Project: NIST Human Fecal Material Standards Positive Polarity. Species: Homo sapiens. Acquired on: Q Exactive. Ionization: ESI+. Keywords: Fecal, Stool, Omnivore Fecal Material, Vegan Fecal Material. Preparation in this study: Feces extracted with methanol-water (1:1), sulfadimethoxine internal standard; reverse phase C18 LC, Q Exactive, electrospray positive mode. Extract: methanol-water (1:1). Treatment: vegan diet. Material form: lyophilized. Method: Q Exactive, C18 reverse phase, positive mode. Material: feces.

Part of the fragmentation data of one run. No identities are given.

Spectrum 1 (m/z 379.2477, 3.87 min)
81.0702 100 | 85.0650 46 | 89.1076 46 | 93.0702 51 |
95.0858 76 | 97.0651 51 | 105.0702 59 | 107.0858 90 |
121.0650 95 | 121.1018 69 | 133.1014 63 | 135.0809 50 |
135.1172 59 | 159.1174 54 | 166.0868 43 | 173.1330 66 |
263.0823 81 | 281.0933 52 | 309.0881 121 | 317.1754 43 |
361.2365 83 | 379.2464 999

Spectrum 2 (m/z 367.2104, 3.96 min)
81.0702 92 | 93.0701 96 | 95.0857 69 | 105.0702 52 |
107.0857 78 | 121.1017 59 | 133.1017 64 | 145.1017 64 |
151.0756 55 | 171.1172 78 | 177.0551 83 | 182.0500 70 |
250.1124 85 | 313.1806 54 | 315.1602 79 | 315.1969 73 |
332.2222 77 | 333.1705 73 | 349.2006 67 | 350.2347 63 |
351.2148 53 | 367.2103 999

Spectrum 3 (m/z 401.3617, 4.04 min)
98.0966 13 | 401.3615 999

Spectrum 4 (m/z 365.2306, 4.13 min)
81.0701 56 | 83.0858 46 | 95.0858 64 | 97.0649 48 |
105.0701 48 | 107.0859 65 | 109.1015 43 | 119.0860 50 |
131.0861 39 | 133.1018 67 | 135.1175 69 | 137.0605 38 |
145.1016 39 | 160.0764 93 | 160.1128 41 | 166.0865 38 |
285.1858 38 | 301.1811 62 | 303.1953 72 | 305.2100 55 |
348.2178 52 | 365.2305 999

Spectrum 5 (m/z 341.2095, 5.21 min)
54.0471 12 | 67.0548 16 | 81.0701 38 | 83.0858 24 |
86.0968 16 | 90.9770 26 | 93.0702 46 | 94.9439 15 |
95.0858 31 | 97.1014 19 | 107.0858 26 | 109.1017 20 |
121.1017 34 | 135.1175 19 | 166.0136 15 | 334.8679 17 |
341.2093 999

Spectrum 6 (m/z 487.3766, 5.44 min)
69.0703 52 | 69.8829 42 | 81.0701 68 | 86.0967 55 |
90.9767 55 | 91.8886 51 | 95.0858 93 | 109.1017 48 |
133.1016 56 | 135.1175 71 | 147.1173 63 | 149.0969 45 |
174.9010 44 | 187.1485 73 | 317.1303 63 | 323.8370 43 |
353.8000 48 | 431.7238 43 | 454.7947 48 | 468.1549 43 |
477.2867 55 | 487.3766 999

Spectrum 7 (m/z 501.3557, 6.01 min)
81.0703 79 | 89.0601 48 | 91.8882 77 | 95.0857 94 |
96.0511 53 | 112.9900 50 | 133.0862 65 | 165.1098 55 |
205.1237 68 | 380.9250 54 | 392.9164 60 | 466.0647 70 |
501.3559 999

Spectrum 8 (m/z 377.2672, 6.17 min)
63.0509 40 | 67.0547 51 | 72.0306 40 | 72.0812 77 |
89.0113 53 | 118.0867 88 | 123.0814 48 | 129.1393 50 |
165.0915 76 | 191.8177 47 | 237.8183 51 | 287.2402 51 |
360.3268 118 | 377.2670 999

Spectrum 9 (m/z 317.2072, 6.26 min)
55.0548 29 | 57.0705 66 | 62.9822 31 | 67.0546 44 |
69.0703 46 | 71.0860 60 | 81.0702 86 | 95.0859 62 |
97.0652 51 | 97.1015 76 | 101.0597 30 | 111.0509 32 |
121.1017 46 | 123.1176 32 | 135.1173 50 | 159.1997 38 |
161.1331 35 | 189.9977 35 | 265.2526 31 | 317.2071 999

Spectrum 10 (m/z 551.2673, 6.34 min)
59.0498 65 | 64.9779 129 | 71.0860 53 | 73.0794 67 |
81.0701 80 | 90.9951 59 | 91.8882 175 | 93.0110 57 |
95.0858 90 | 147.9978 61 | 164.9299 74 | 182.0614 68 |
242.7279 63 | 307.9078 79 | 367.9992 72 | 485.3612 148 |
551.2677 999

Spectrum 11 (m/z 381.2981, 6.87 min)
81.0336 82 | 91.8867 47 | 95.0495 167 | 95.0859 95 |
99.0555 67 | 100.8706 51 | 113.0601 123 | 126.1685 49 |
129.0483 80 | 211.1281 55 | 373.2477 55 | 381.2985 999

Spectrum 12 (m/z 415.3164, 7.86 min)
62.9825 82 | 69.0704 51 | 73.0316 43 | 76.9459 47 |
89.0600 122 | 89.9313 45 | 91.8867 135 | 111.0441 54 |
133.0863 62 | 144.9994 84 | 300.9299 55 | 415.3171 999

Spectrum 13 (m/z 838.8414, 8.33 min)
90.9768 377 | 91.8880 28 | 158.9644 475 | 159.9682 12 |
226.9520 999 | 227.9557 29 | 294.9398 30 | 362.9272 154 |
430.9149 90

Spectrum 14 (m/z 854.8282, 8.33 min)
64.9779 319 | 90.9768 160 | 106.9657 30 | 151.0094 31 |
158.9644 81 | 174.9536 999 | 183.9506 26 | 185.8160 28 |
200.9530 459 | 226.9522 115 | 242.9409 175 | 285.0497 28 |
310.9282 381 | 373.3946 28 | 378.9166 176 | 446.9025 39 |
557.5100 31 | 608.7576 33 | 610.7449 29 | 626.5690 30 |
683.8069 32 | 792.8457 32

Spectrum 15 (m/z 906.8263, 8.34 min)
51.9480 26 | 62.9803 28 | 64.9729 29 | 69.0921 26 |
70.9375 26 | 70.9429 29 | 90.9769 375 | 142.1360 31 |
154.0607 31 | 158.9645 586 | 208.7987 39 | 226.9520 999 |
362.9275 190 | 423.8934 33 | 430.9160 62 | 442.1406 40 |
463.5612 33 | 518.1382 38 | 688.7513 39

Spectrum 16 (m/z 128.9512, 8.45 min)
59.0609 11 | 68.9938 14 | 77.0014 25 | 77.9991 408 |
82.0654 17 | 84.0447 51 | 84.0810 32 | 86.0066 67 |
87.0043 999 | 88.9527 15 | 96.0095 37 | 98.0138 12 |
111.9687 57 | 112.9671 44 | 113.9641 727
